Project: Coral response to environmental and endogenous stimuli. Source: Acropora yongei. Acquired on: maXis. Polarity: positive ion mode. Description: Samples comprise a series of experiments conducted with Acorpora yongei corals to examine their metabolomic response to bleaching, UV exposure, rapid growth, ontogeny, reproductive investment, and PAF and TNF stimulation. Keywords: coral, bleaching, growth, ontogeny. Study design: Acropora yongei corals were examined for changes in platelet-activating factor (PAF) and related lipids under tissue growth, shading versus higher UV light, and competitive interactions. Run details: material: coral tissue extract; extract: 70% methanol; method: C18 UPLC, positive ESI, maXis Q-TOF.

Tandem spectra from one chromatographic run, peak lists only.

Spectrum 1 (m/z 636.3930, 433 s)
peak	ProductMz	Int.
1	104.1094	9
2	174.9522	7
3	184.0727	100
4	185.0746	13
5	214.1013	7
6	256.1317	7
7	305.1199	7
8	330.1023	7
9	421.7647	7
10	435.2233	8
11	437.3414	8
12	453.2824	7
13	510.4009	8
14	521.8351	8

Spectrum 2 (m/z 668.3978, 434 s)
peak	ProductMz	Int.
1	125.0054	14
2	137.0976	12
3	138.0663	12
4	184.0724	90
5	331.2608	13
6	366.0969	12
7	401.2379	16
8	483.3729	46
9	484.3680	20
10	485.3591	23
11	486.3528	23
12	609.3509	100
13	610.3599	20
14	611.3530	26

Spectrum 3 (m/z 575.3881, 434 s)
peak	ProductMz	Int.
1	131.0535	91
2	139.0807	84
3	150.0355	83
4	159.0700	91
5	223.9799	100
6	231.0461	80
7	249.1618	80
8	258.0786	93
9	288.9223	99
10	370.3384	96
11	391.3061	84
12	464.3560	100
13	516.3130	92
14	540.2717	87

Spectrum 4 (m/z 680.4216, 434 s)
peak	ProductMz	Int.
1	184.0737	100
2	222.1163	11
3	297.1427	12
4	368.1828	11
5	391.2549	11
6	405.3105	16
7	468.3961	11
8	473.1113	12
9	497.3836	54
10	498.3849	15
11	513.2335	11
12	554.3790	11
13	623.3226	12
14	677.4196	18

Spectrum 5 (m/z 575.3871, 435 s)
peak	ProductMz	Int.
1	104.1057	45
2	146.9788	38
3	147.0423	36
4	184.0691	64
5	220.9462	48
6	231.1096	34
7	253.9803	33
8	264.1599	33
9	299.1667	41
10	465.0896	51
11	467.3628	34
12	528.8328	34
13	554.3508	36
14	573.3728	100

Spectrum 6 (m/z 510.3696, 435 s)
peak	ProductMz	Int.
1	104.1069	100
2	137.1325	15
3	184.0765	37
4	185.0848	17
5	273.2385	13
6	339.2882	24
7	349.1841	15
8	426.8690	18
9	441.2965	14
10	458.7890	15
11	467.3153	19
12	469.3178	21
13	470.3376	16
14	506.3404	14

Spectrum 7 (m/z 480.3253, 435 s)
peak	ProductMz	Int.
1	134.1034	59
2	137.0137	56
3	161.1374	45
4	164.9849	44
5	173.0229	46
6	184.0719	84
7	291.2340	54
8	308.3305	85
9	309.3289	100
10	326.3356	79
11	350.7552	47
12	439.3190	83
13	461.3588	44
14	464.3441	84

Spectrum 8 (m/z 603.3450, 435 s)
peak	ProductMz	Int.
1	168.0667	81
2	260.0454	84
3	292.6860	83
4	301.1459	91
5	326.6765	100
6	375.2119	93
7	390.1062	99
8	392.1253	88
9	401.6925	83
10	402.2351	77
11	420.3318	87
12	467.3198	77
13	475.2131	83
14	543.4171	77

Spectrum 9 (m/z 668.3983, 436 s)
peak	ProductMz	Int.
1	143.0731	26
2	146.9809	22
3	184.0727	100
4	185.0767	26
5	226.9473	24
6	233.0500	23
7	243.9354	32
8	364.6551	23
9	449.1213	23
10	483.3678	48
11	484.3726	22
12	485.3569	44
13	609.3580	63
14	666.4140	22

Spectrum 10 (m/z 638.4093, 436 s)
peak	ProductMz	Int.
1	124.0770	10
2	152.0385	10
3	184.0738	100
4	214.1084	11
5	316.0381	11
6	360.6831	11
7	365.6819	12
8	412.2433	10
9	453.3600	13
10	457.2727	12
11	482.3607	10
12	503.2998	10
13	527.8402	10
14	636.4108	11

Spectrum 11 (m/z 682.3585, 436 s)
peak	ProductMz	Int.
1	95.0871	10
2	148.0988	11
3	183.8846	11
4	184.0729	100
5	185.0778	14
6	213.1125	16
7	243.0721	9
8	420.8828	10
9	421.2748	15
10	480.7476	10
11	497.3838	34
12	563.3226	12
13	636.1977	15
14	680.4540	22

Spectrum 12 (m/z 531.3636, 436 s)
peak	ProductMz	Int.
1	104.1056	39
2	120.9648	21
3	133.0108	19
4	192.0053	53
5	192.0807	19
6	195.0028	26
7	217.1140	21
8	339.2888	100
9	340.2889	25
10	459.2436	73
11	460.2520	39
12	473.3015	35
13	474.2993	43
14	489.2937	30

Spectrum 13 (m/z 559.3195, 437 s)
peak	ProductMz	Int.
1	104.1056	56
2	118.0836	43
3	168.0975	46
4	220.9357	83
5	221.1116	48
6	266.0746	53
7	288.9320	100
8	383.3311	54
9	401.1138	48
10	401.1417	50
11	434.2480	51
12	465.1920	44
13	489.3949	45
14	557.1275	71

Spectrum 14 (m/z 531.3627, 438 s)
peak	ProductMz	Int.
1	225.0408	24
2	231.1180	20
3	312.1222	20
4	323.1778	20
5	339.2850	100
6	340.2961	58
7	399.2460	20
8	442.7572	20
9	459.2490	55
10	460.2591	45
11	473.3040	59
12	503.3251	20
13	529.3387	26
14	529.3914	22

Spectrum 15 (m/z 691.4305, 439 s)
peak	ProductMz	Int.
1	117.0759	23
2	155.1138	23
3	168.0949	21
4	184.0736	100
5	185.0755	37
6	186.0782	26
7	215.1538	35
8	226.9520	22
9	284.2490	23
10	320.2050	21
11	378.8672	22
12	595.4481	22
13	602.2811	21
14	689.3555	29

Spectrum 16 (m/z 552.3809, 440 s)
peak	ProductMz	Int.
1	124.9986	12
2	136.9343	7
3	184.0722	100
4	184.1040	9
5	185.0734	7
6	189.0888	8
7	239.0703	7
8	331.0720	8
9	344.1775	7
10	380.2824	7
11	387.2415	7
12	396.1866	9
13	463.2162	15
14	484.2968	7

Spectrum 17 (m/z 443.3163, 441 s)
peak	ProductMz	Int.
1	109.0999	86
2	119.0829	58
3	121.0981	100
4	131.0877	66
5	145.1014	58
6	147.1170	69
7	170.1087	58
8	184.0749	91
9	201.0540	57
10	201.1254	59
11	231.1007	74
12	263.1518	62
13	313.1509	59
14	407.3286	78

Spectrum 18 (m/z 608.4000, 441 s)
peak	ProductMz	Int.
1	125.0011	5
2	140.9057	5
3	163.0734	5
4	172.1324	11
5	184.0739	100
6	185.0788	12
7	269.0963	7
8	337.1257	5
9	350.9792	5
10	421.0914	5
11	437.2567	6
12	456.7711	6
13	464.2792	5
14	549.2695	5

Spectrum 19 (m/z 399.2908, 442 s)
peak	ProductMz	Int.
1	97.0691	92
2	125.0567	89
3	143.0922	91
4	149.0960	83
5	187.1130	94
6	188.1516	83
7	201.1387	78
8	217.2113	84
9	218.0451	97
10	244.1874	92
11	259.2439	81
12	271.2454	78
13	314.2823	86
14	360.2488	100

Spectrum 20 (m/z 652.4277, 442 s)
peak	ProductMz	Int.
1	139.1090	7
2	184.0722	100
3	216.1584	14
4	217.1585	12
5	225.0685	7
6	228.0821	7
7	243.9356	6
8	340.3013	10
9	374.8769	7
10	421.2261	6
11	442.7169	6
12	467.4578	6
13	649.4391	16
14	650.4423	11

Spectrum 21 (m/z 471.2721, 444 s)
peak	ProductMz	Int.
1	104.1064	43
2	110.1048	32
3	128.0588	29
4	163.0758	29
5	167.0054	36
6	249.1570	30
7	255.0406	30
8	317.1818	35
9	319.2018	30
10	340.1761	35
11	384.7239	33
12	425.2956	37
13	452.3239	31
14	469.3263	100

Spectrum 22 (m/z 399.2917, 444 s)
peak	ProductMz	Int.
1	119.0958	100
2	129.0268	85
3	135.0037	71
4	157.0109	65
5	157.0982	78
6	177.1255	86
7	184.0793	71
8	185.1579	81
9	189.0452	79
10	201.1667	86
11	211.0547	86
12	213.1648	97
13	257.2511	82
14	271.2288	71

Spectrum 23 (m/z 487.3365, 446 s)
peak	ProductMz	Int.
1	147.0808	56
2	182.0673	57
3	184.0797	100
4	223.0632	56
5	301.1145	71
6	355.1669	60
7	366.9043	57
8	387.1359	71
9	388.2920	68
10	448.2820	62
11	449.2981	54
12	449.8129	72
13	473.1542	65
14	484.3386	74

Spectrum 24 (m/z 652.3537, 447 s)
peak	ProductMz	Int.
1	56.9467	9
2	123.1166	10
3	155.0097	15
4	184.0744	70
5	192.0614	9
6	341.3016	11
7	355.1329	12
8	455.3505	10
9	466.3517	9
10	467.3719	100
11	468.3712	45
12	469.3726	13
13	594.3072	10
14	650.4431	10

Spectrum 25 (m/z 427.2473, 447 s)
peak	ProductMz	Int.
1	93.0717	56
2	96.0910	56
3	105.0703	100
4	107.0502	64
5	132.0576	57
6	135.0845	51
7	147.1314	52
8	171.1482	50
9	191.1055	50
10	199.1477	51
11	231.1214	56
12	286.1849	58
13	331.2892	57
14	353.2041	52

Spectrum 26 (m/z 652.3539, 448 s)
peak	ProductMz	Int.
1	123.1120	9
2	184.0720	98
3	185.0798	9
4	196.0979	10
5	201.1069	11
6	226.1258	8
7	262.9249	8
8	341.3104	9
9	467.3742	100
10	468.3803	16
11	470.3839	11
12	588.7786	8
13	649.4561	9
14	650.4287	10

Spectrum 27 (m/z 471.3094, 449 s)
peak	ProductMz	Int.
1	96.0930	30
2	108.8699	27
3	136.1229	28
4	153.0930	27
5	183.0327	35
6	194.1191	28
7	233.0499	28
8	260.9800	27
9	306.9758	28
10	307.1537	27
11	309.2150	28
12	356.1992	28
13	368.8588	29
14	469.3289	100

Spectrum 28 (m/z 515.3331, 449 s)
peak	ProductMz	Int.
1	124.9987	69
2	195.9646	61
3	199.0580	75
4	236.1193	61
5	242.9354	70
6	305.0888	71
7	317.0577	70
8	319.1875	69
9	355.2045	65
10	386.0874	65
11	438.2888	69
12	452.3026	83
13	476.2416	71
14	513.3088	100

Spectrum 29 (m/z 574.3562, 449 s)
peak	ProductMz	Int.
1	104.1090	40
2	146.9834	24
3	158.9645	22
4	161.0995	19
5	184.0743	24
6	207.9967	30
7	262.9159	19
8	369.3326	49
9	402.2509	18
10	409.3066	18
11	471.2908	36
12	489.3003	42
13	515.3089	100
14	516.3115	21

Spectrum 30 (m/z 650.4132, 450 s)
peak	ProductMz	Int.
1	155.0123	8
2	184.0726	100
3	185.0763	12
4	186.0787	7
5	201.1057	8
6	216.1622	16
7	269.1449	7
8	308.6903	8
9	343.3093	9
10	347.3047	8
11	388.2568	7
12	467.3733	27
13	470.3845	10
14	485.7918	10

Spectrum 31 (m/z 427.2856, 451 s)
peak	ProductMz	Int.
1	101.0981	29
2	123.0792	43
3	123.1174	32
4	131.0807	28
5	135.0869	31
6	149.1298	31
7	157.0989	35
8	161.0691	30
9	163.1088	35
10	184.0717	100
11	195.0341	28
12	269.0713	31
13	275.1992	29
14	329.2135	29

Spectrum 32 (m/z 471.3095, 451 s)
peak	ProductMz	Int.
1	107.9706	42
2	165.0513	38
3	166.0577	37
4	184.0730	100
5	204.9640	47
6	270.1645	39
7	274.0416	40
8	282.1493	38
9	287.2129	47
10	292.0801	38
11	325.2857	47
12	338.2040	38
13	396.9636	46
14	469.2704	39

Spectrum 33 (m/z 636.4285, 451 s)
peak	ProductMz	Int.
1	104.1088	13
2	184.0732	100
3	185.0782	10
4	219.1335	11
5	220.9342	9
6	226.9465	13
7	288.9153	11
8	339.2944	16
9	361.2160	9
10	366.0204	10
11	428.7458	13
12	454.3214	10
13	544.7584	10
14	634.4238	10

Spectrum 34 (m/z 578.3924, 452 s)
peak	ProductMz	Int.
1	93.0677	11
2	104.1069	17
3	184.0725	100
4	278.8953	11
5	306.9471	11
6	336.9929	10
7	345.2188	10
8	365.2167	11
9	375.3033	12
10	490.2994	10
11	515.2944	14
12	535.3362	10
13	575.4093	12
14	576.4715	11

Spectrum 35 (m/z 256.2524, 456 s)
peak	ProductMz	Int.
1	95.0871	27
2	96.0872	27
3	102.0923	100
4	107.0833	26
5	111.0802	27
6	111.1200	28
7	114.0970	26
8	130.1233	57
9	144.1396	28
10	145.1445	26
11	154.9421	33
12	158.1462	27
13	167.1238	28
14	186.1830	26

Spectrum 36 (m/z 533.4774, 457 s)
peak	ProductMz	Int.
1	184.0764	7
2	200.9523	7
3	275.1202	7
4	277.1010	7
5	278.2453	100
6	278.2917	7
7	279.2467	34
8	421.2872	9
9	429.2596	8
10	455.3003	7
11	461.2545	9
12	473.2968	12
13	473.3317	8
14	474.3026	13

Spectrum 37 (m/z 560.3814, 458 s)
peak	ProductMz	Int.
1	104.1064	35
2	164.0427	8
3	178.0826	10
4	184.0699	10
5	201.0534	9
6	305.2204	9
7	305.2447	13
8	310.1566	9
9	386.2979	9
10	463.2149	8
11	501.3299	100
12	502.3276	23
13	503.3333	17
14	504.3395	10

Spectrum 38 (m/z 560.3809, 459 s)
peak	ProductMz	Int.
1	98.0594	14
2	104.1060	17
3	194.1074	12
4	235.0526	12
5	272.1694	13
6	279.2476	14
7	284.6847	12
8	289.9235	13
9	320.2505	17
10	377.3184	15
11	398.3418	13
12	477.3570	12
13	501.3330	100
14	502.3350	50

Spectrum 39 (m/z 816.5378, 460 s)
peak	ProductMz	Int.
1	184.0720	100
2	185.0831	33
3	186.0710	14
4	226.9509	24
5	353.2782	15
6	460.2806	17
7	563.3726	16
8	627.4462	17
9	642.4604	14
10	749.8522	14
11	798.5776	21
12	799.4245	16
13	812.5572	15
14	814.5825	17

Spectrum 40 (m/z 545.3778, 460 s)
peak	ProductMz	Int.
1	125.0206	61
2	143.0679	75
3	252.9783	59
4	313.2554	66
5	335.0230	59
6	339.1519	56
7	353.3092	80
8	357.1042	64
9	367.1857	59
10	391.2616	59
11	473.2532	100
12	487.2858	70
13	503.2359	61
14	525.4045	71

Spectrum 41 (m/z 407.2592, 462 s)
peak	ProductMz	Int.
1	112.0468	41
2	136.1180	32
3	149.0591	40
4	159.1173	34
5	173.0906	42
6	184.0705	78
7	237.1659	41
8	239.1777	32
9	259.2386	37
10	281.1668	33
11	282.1789	42
12	295.1532	100
13	306.2817	33
14	393.0590	37

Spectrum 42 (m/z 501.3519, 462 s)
peak	ProductMz	Int.
1	150.0984	79
2	158.9618	79
3	159.0496	66
4	162.9459	72
5	192.0475	90
6	194.9404	66
7	216.1443	81
8	315.0298	93
9	327.1471	87
10	345.1377	78
11	373.1630	97
12	419.2625	69
13	468.3045	78
14	469.2826	100

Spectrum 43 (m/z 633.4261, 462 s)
peak	ProductMz	Int.
1	133.9833	67
2	134.9687	67
3	158.9636	67
4	184.0732	100
5	214.1451	78
6	226.9494	71
7	242.1694	70
8	349.1312	70
9	358.9194	71
10	444.2579	69
11	445.3072	78
12	465.1744	71
13	631.3615	75
14	631.4044	80

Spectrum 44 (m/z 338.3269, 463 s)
peak	ProductMz	Int.
1	98.0103	12
2	107.0851	12
3	109.1045	14
4	110.1088	12
5	113.0603	10
6	125.0029	13
7	152.1080	13
8	178.1277	11
9	195.0827	11
10	224.1269	100
11	225.1286	18
12	226.1389	15
13	232.9218	10
14	336.2522	24

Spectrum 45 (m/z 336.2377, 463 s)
peak	ProductMz	Int.
1	104.0099	12
2	105.1068	9
3	108.0426	10
4	115.0068	9
5	115.0558	9
6	138.1008	8
7	151.0975	8
8	180.0610	8
9	183.0994	9
10	195.0921	8
11	224.1265	100
12	225.1288	19
13	226.1423	9
14	307.2224	10

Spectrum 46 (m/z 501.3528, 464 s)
peak	ProductMz	Int.
1	102.0545	80
2	118.0855	86
3	120.9596	80
4	146.9796	83
5	151.0775	100
6	161.0888	97
7	184.0814	92
8	221.1288	100
9	225.0376	77
10	236.9327	77
11	375.1603	84
12	441.3341	83
13	457.3305	82
14	461.3399	87

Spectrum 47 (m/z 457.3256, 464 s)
peak	ProductMz	Int.
1	125.0027	56
2	151.9668	66
3	183.0913	55
4	184.0661	100
5	227.0243	57
6	245.1170	56
7	261.1335	67
8	295.1942	80
9	313.2048	79
10	331.2117	75
11	339.2054	55
12	341.3100	59
13	419.3311	64
14	427.2087	61

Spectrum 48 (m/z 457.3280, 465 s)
peak	ProductMz	Int.
1	112.9947	61
2	150.1253	44
3	184.0725	46
4	199.0324	48
5	216.1765	44
6	243.0995	42
7	258.0397	49
8	265.9576	45
9	295.1916	50
10	313.2021	72
11	324.3491	44
12	331.2167	100
13	332.2290	52
14	397.3399	49

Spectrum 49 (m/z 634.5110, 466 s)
peak	ProductMz	Int.
1	104.1055	10
2	111.0841	13
3	226.9539	14
4	304.2594	64
5	305.2624	37
6	353.2656	100
7	354.2712	50
8	362.9348	10
9	366.2027	10
10	372.1335	10
11	464.3507	11
12	516.8320	9
13	569.3173	10
14	631.4037	11

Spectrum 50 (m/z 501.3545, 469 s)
peak	ProductMz	Int.
1	97.0669	63
2	129.0537	56
3	158.9585	60
4	223.1433	56
5	225.1277	53
6	226.9409	49
7	227.0908	63
8	253.1463	45
9	255.0911	100
10	290.2121	47
11	350.2144	48
12	464.3595	49
13	499.3687	77
14	499.4087	53

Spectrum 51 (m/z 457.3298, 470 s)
peak	ProductMz	Int.
1	107.0809	67
2	161.0940	61
3	165.0254	57
4	184.0758	100
5	196.7813	63
6	229.1827	62
7	231.1452	56
8	250.9375	70
9	255.2116	62
10	295.2409	66
11	311.1420	61
12	375.1877	61
13	385.4102	90
14	415.2377	64

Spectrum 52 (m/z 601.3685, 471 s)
peak	ProductMz	Int.
1	155.1012	65
2	162.1085	58
3	184.0731	71
4	193.0664	59
5	206.0762	86
6	221.9407	62
7	247.1249	69
8	313.2695	94
9	322.2769	59
10	338.0789	65
11	377.7981	66
12	388.1382	63
13	404.7685	62
14	599.3695	100

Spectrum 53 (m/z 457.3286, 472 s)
peak	ProductMz	Int.
1	126.9483	93
2	189.1595	76
3	193.0330	86
4	193.0828	77
5	194.1767	92
6	209.1328	76
7	211.1552	77
8	211.2072	73
9	254.9063	78
10	264.2721	85
11	365.3153	100
12	381.3028	73
13	436.2856	76
14	447.3079	89

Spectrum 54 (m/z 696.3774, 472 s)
peak	ProductMz	Int.
1	125.0616	21
2	137.0924	18
3	184.0753	19
4	189.0883	20
5	387.8948	21
6	398.3355	20
7	409.2932	20
8	442.3322	25
9	451.3620	20
10	479.2602	20
11	511.3994	100
12	512.4078	38
13	513.3926	22
14	637.3774	39

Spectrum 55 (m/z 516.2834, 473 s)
peak	ProductMz	Int.
1	112.0361	17
2	173.9898	22
3	176.9908	75
4	184.0729	16
5	228.0992	17
6	248.0159	20
7	249.1939	21
8	339.2103	18
9	342.2594	16
10	365.3306	16
11	413.7544	19
12	427.2586	31
13	445.2678	100
14	446.2717	58

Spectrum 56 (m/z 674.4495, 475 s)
peak	ProductMz	Int.
1	184.0722	100
2	192.0198	14
3	262.2606	16
4	267.2734	14
5	336.9309	17
6	393.2837	15
7	398.9001	16
8	494.4201	15
9	505.3530	19
10	513.4755	13
11	530.4528	14
12	613.3757	17
13	672.4384	17
14	672.4501	15

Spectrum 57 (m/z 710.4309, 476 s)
peak	ProductMz	Int.
1	151.1171	11
2	158.9695	11
3	184.0738	40
4	185.0752	11
5	241.1799	18
6	260.1993	13
7	272.1767	20
8	355.1369	16
9	421.3072	12
10	525.4515	100
11	526.4507	10
12	527.4450	12
13	556.1935	11
14	667.4948	11

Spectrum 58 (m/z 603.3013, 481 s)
peak	ProductMz	Int.
1	179.0936	12
2	184.0682	12
3	209.0904	13
4	324.1956	15
5	337.0877	12
6	442.2560	12
7	443.2512	23
8	483.3643	30
9	505.2304	12
10	505.3511	100
11	506.3546	28
12	538.2811	16
13	601.3866	16
14	601.4760	14

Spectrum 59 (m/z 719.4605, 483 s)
peak	ProductMz	Int.
1	104.1056	41
2	184.0692	71
3	233.1134	38
4	289.1588	32
5	293.9126	34
6	339.3357	46
7	363.0147	32
8	415.2464	36
9	465.3337	34
10	533.4128	100
11	533.4246	88
12	569.1562	35
13	717.3359	39
14	717.4905	38

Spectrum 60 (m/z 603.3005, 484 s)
peak	ProductMz	Int.
1	199.0949	9
2	217.1022	4
3	249.2540	4
4	305.2171	5
5	334.9178	4
6	337.0669	8
7	346.2295	4
8	443.2559	7
9	483.3700	19
10	484.3762	10
11	505.3495	100
12	506.3534	19
13	507.3522	10
14	601.4131	4

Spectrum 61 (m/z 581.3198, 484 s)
peak	ProductMz	Int.
1	97.0630	27
2	109.0942	14
3	115.0796	13
4	125.0589	45
5	143.0700	14
6	199.0950	24
7	226.9489	13
8	267.2636	15
9	341.2984	13
10	397.3598	14
11	465.4279	13
12	483.3654	100
13	483.4349	14
14	484.3763	42

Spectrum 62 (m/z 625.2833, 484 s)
peak	ProductMz	Int.
1	124.9384	59
2	142.9471	65
3	184.0760	100
4	220.9251	60
5	221.0228	90
6	236.9148	61
7	312.3265	73
8	340.1059	71
9	341.0388	97
10	341.3035	59
11	446.2697	70
12	465.2391	76
13	483.2416	67
14	578.3804	62

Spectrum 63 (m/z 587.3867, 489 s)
peak	ProductMz	Int.
1	158.9589	57
2	197.0551	61
3	207.1835	62
4	270.2066	72
5	277.1733	71
6	305.1286	67
7	305.1487	66
8	331.1079	66
9	335.2200	100
10	433.1576	61
11	461.2638	63
12	519.8542	61
13	566.3106	60
14	585.1388	72

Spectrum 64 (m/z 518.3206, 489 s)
peak	ProductMz	Int.
1	90.9755	53
2	167.0977	57
3	210.1070	62
4	222.0772	56
5	226.9497	100
6	259.0605	51
7	303.2522	61
8	308.0782	52
9	400.3525	52
10	445.2737	65
11	515.3316	72
12	515.3920	84
13	516.2901	53
14	516.3571	61

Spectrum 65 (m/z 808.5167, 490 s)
peak	ProductMz	Int.
1	146.9841	59
2	184.0717	67
3	227.9553	69
4	308.2948	69
5	330.9196	62
6	351.1945	61
7	354.2294	59
8	445.2653	58
9	466.8715	58
10	479.3164	68
11	481.1787	64
12	495.4094	70
13	501.4966	66
14	806.5263	100

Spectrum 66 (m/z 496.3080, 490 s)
peak	ProductMz	Int.
1	158.9626	60
2	172.1467	35
3	175.1469	36
4	226.9525	100
5	323.1745	35
6	336.6791	35
7	361.9005	33
8	402.2702	34
9	427.3270	35
10	440.3488	36
11	447.3633	35
12	455.3672	38
13	457.3271	39
14	493.3449	34

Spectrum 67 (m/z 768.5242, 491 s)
peak	ProductMz	Int.
1	96.0831	21
2	175.1469	21
3	184.0762	22
4	193.1548	20
5	226.9500	38
6	290.2440	36
7	294.9389	32
8	421.0412	28
9	540.4767	32
10	552.4349	22
11	570.4833	100
12	588.4986	27
13	590.5023	21
14	666.7845	21

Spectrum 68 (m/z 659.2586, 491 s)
peak	ProductMz	Int.
1	133.0658	15
2	201.9461	13
3	204.0444	15
4	260.2246	13
5	278.2514	13
6	301.0417	13
7	376.3138	14
8	376.3482	15
9	489.3857	14
10	514.4639	13
11	516.4736	19
12	534.4841	100
13	535.4845	40
14	546.6312	16

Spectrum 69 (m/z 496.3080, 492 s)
peak	ProductMz	Int.
1	226.9525	26
2	236.9270	11
3	239.0946	10
4	355.3438	13
5	453.3140	12
6	453.3343	11
7	455.3386	16
8	457.3260	100
9	458.3317	36
10	458.7881	11
11	475.3297	15
12	479.3077	10
13	480.2754	12
14	494.5760	19

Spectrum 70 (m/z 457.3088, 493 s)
peak	ProductMz	Int.
1	123.0394	15
2	127.1101	15
3	128.1173	16
4	168.9398	15
5	175.0707	17
6	227.1779	15
7	231.1487	16
8	234.1265	22
9	382.3228	16
10	384.2046	19
11	439.3188	100
12	440.3189	21
13	440.3952	19
14	455.2884	29

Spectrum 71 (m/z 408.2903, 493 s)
peak	ProductMz	Int.
1	108.0479	18
2	122.0559	22
3	150.0887	28
4	164.1059	24
5	180.0028	17
6	189.1655	15
7	192.1332	36
8	236.1498	25
9	246.1970	18
10	249.1600	15
11	250.1769	100
12	251.1806	28
13	281.8918	17
14	354.1961	15

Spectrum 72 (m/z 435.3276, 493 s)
peak	ProductMz	Int.
1	123.1196	33
2	133.1012	64
3	145.1009	45
4	161.1366	37
5	163.1086	42
6	187.1480	34
7	205.1217	39
8	217.1588	35
9	353.3217	100
10	354.3207	39
11	363.3007	34
12	381.3158	89
13	382.3150	34
14	399.3237	37

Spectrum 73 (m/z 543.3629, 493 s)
peak	ProductMz	Int.
1	200.9522	85
2	205.1235	43
3	210.9563	45
4	221.1738	43
5	267.1828	41
6	272.9817	49
7	308.3266	42
8	451.4943	43
9	475.2981	42
10	479.3105	100
11	481.3451	50
12	498.4978	40
13	540.3127	41
14	540.4145	44

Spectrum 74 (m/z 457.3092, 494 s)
peak	ProductMz	Int.
1	127.1439	16
2	131.0808	17
3	181.0512	19
4	197.0723	19
5	206.1197	15
6	207.1324	18
7	223.1556	18
8	255.0757	16
9	315.1577	14
10	331.2136	19
11	420.3073	21
12	439.3157	41
13	440.3130	25
14	455.3314	100

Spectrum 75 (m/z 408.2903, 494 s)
peak	ProductMz	Int.
1	136.0045	15
2	136.0727	14
3	150.0913	16
4	159.1141	17
5	164.1017	16
6	173.0910	15
7	173.1303	14
8	178.1181	38
9	179.1239	15
10	201.0454	16
11	212.1520	17
12	221.1756	18
13	250.1783	100
14	266.1675	29

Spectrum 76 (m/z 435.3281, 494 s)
peak	ProductMz	Int.
1	107.0833	42
2	145.0986	54
3	161.1301	42
4	173.1322	36
5	187.1448	34
6	208.1389	28
7	219.1336	30
8	219.2085	36
9	353.3208	100
10	354.3228	40
11	371.3365	44
12	381.3144	36
13	382.3170	25
14	399.3298	63

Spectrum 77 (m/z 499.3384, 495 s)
peak	ProductMz	Int.
1	127.0407	10
2	158.9620	32
3	209.0904	10
4	226.9515	10
5	243.9541	10
6	294.9375	10
7	336.8843	11
8	380.1703	13
9	439.3162	25
10	440.3119	10
11	457.3292	100
12	458.3329	31
13	459.3387	14
14	497.3238	20

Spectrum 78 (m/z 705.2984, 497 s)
peak	ProductMz	Int.
1	181.1285	41
2	184.0728	100
3	237.1446	42
4	243.0933	36
5	301.2036	83
6	354.1433	36
7	359.1797	41
8	365.1486	36
9	395.3391	37
10	417.3496	42
11	491.3911	39
12	523.4354	37
13	599.3732	36
14	703.4216	43

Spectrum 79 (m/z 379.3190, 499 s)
peak	ProductMz	Int.
1	95.0876	34
2	107.0820	33
3	109.1015	36
4	117.0681	42
5	119.0849	34
6	121.1041	44
7	123.1144	54
8	129.0703	53
9	131.0850	37
10	133.0996	54
11	145.0991	100
12	147.1178	83
13	157.1011	67
14	159.1167	72

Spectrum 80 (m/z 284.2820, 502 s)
peak	ProductMz	Int.
1	91.0514	18
2	101.9059	19
3	102.0903	100
4	107.0829	17
5	111.0777	17
6	114.0972	19
7	116.1065	63
8	117.1072	17
9	121.1052	20
10	130.1205	35
11	137.0948	19
12	145.1464	18
13	153.1246	16
14	215.2147	17

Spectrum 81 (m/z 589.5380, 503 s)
peak	ProductMz	Int.
1	150.1276	9
2	245.1266	10
3	303.0970	10
4	304.2686	12
5	305.0950	10
6	305.1228	9
7	306.2749	100
8	307.2756	28
9	326.8806	11
10	339.3351	10
11	429.1611	10
12	493.3247	10
13	555.3336	9
14	587.0317	10

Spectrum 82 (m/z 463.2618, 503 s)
peak	ProductMz	Int.
1	135.1213	70
2	165.0918	100
3	184.0730	68
4	226.9436	78
5	265.1822	93
6	307.1703	69
7	312.7906	88
8	327.2189	99
9	335.1067	72
10	341.3070	80
11	343.1807	74
12	355.2199	92
13	356.2271	73
14	361.1584	68

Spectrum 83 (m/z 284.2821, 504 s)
peak	ProductMz	Int.
1	96.0792	19
2	101.0758	22
3	102.0921	100
4	103.0947	27
5	107.0831	26
6	109.1035	22
7	111.0799	19
8	116.1047	42
9	139.1133	22
10	144.1293	21
11	149.1029	23
12	172.1676	18
13	186.1816	30
14	200.2106	19

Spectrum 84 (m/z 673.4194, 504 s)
peak	ProductMz	Int.
1	146.9793	58
2	151.1268	58
3	200.9505	100
4	261.0986	55
5	265.1857	51
6	282.2459	55
7	330.2394	55
8	336.9254	61
9	395.2085	54
10	426.8560	53
11	453.3438	57
12	521.5164	64
13	528.4612	69
14	657.3828	61

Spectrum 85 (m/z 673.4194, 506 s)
peak	ProductMz	Int.
1	137.0088	65
2	184.0794	67
3	235.1689	61
4	363.1472	75
5	379.1614	64
6	401.2132	61
7	417.3333	62
8	464.2093	73
9	519.4279	82
10	527.1947	65
11	531.3521	66
12	574.3635	60
13	670.9766	62
14	671.4324	100

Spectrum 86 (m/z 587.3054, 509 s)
peak	ProductMz	Int.
1	154.1258	20
2	158.9599	27
3	226.9596	31
4	269.0914	19
5	303.0587	26
6	304.0767	20
7	305.2492	22
8	382.3076	18
9	424.0632	23
10	469.3659	19
11	489.3552	100
12	490.3543	69
13	503.4357	22
14	585.3895	40

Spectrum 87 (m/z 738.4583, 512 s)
peak	ProductMz	Int.
1	151.1494	15
2	177.1630	14
3	195.0441	14
4	196.1686	15
5	269.2089	37
6	300.2142	31
7	332.2946	17
8	350.9424	16
9	356.2979	15
10	381.2892	33
11	527.3706	15
12	553.4828	100
13	554.4863	62
14	555.5031	17

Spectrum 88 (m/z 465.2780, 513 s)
peak	ProductMz	Int.
1	121.1025	36
2	123.0440	36
3	159.1135	34
4	177.0901	49
5	199.1453	35
6	226.9744	33
7	227.1094	32
8	275.2689	33
9	277.2139	33
10	311.2239	36
11	322.9894	33
12	353.3432	32
13	357.2361	100
14	358.2454	55

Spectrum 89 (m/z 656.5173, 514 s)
peak	ProductMz	Int.
1	145.0509	87
2	151.1441	100
3	158.9670	73
4	165.0923	61
5	167.0671	71
6	169.1547	61
7	184.0731	61
8	204.1158	59
9	204.1357	71
10	325.2068	67
11	365.2214	86
12	372.2569	58
13	514.4016	70
14	517.3624	59

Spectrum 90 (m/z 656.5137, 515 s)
peak	ProductMz	Int.
1	145.0435	38
2	150.0644	34
3	169.1553	100
4	256.1156	36
5	277.2264	41
6	349.2727	39
7	385.2309	35
8	396.1309	40
9	408.8754	36
10	503.4552	37
11	521.2938	39
12	534.4900	36
13	540.9092	38
14	546.3475	42

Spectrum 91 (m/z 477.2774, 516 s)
peak	ProductMz	Int.
1	135.0081	40
2	209.0756	26
3	209.1274	31
4	224.1552	26
5	343.2585	26
6	361.2761	36
7	369.2062	27
8	369.2461	100
9	370.2417	30
10	407.3034	36
11	421.1842	31
12	435.3392	30
13	475.3186	56
14	475.4048	35
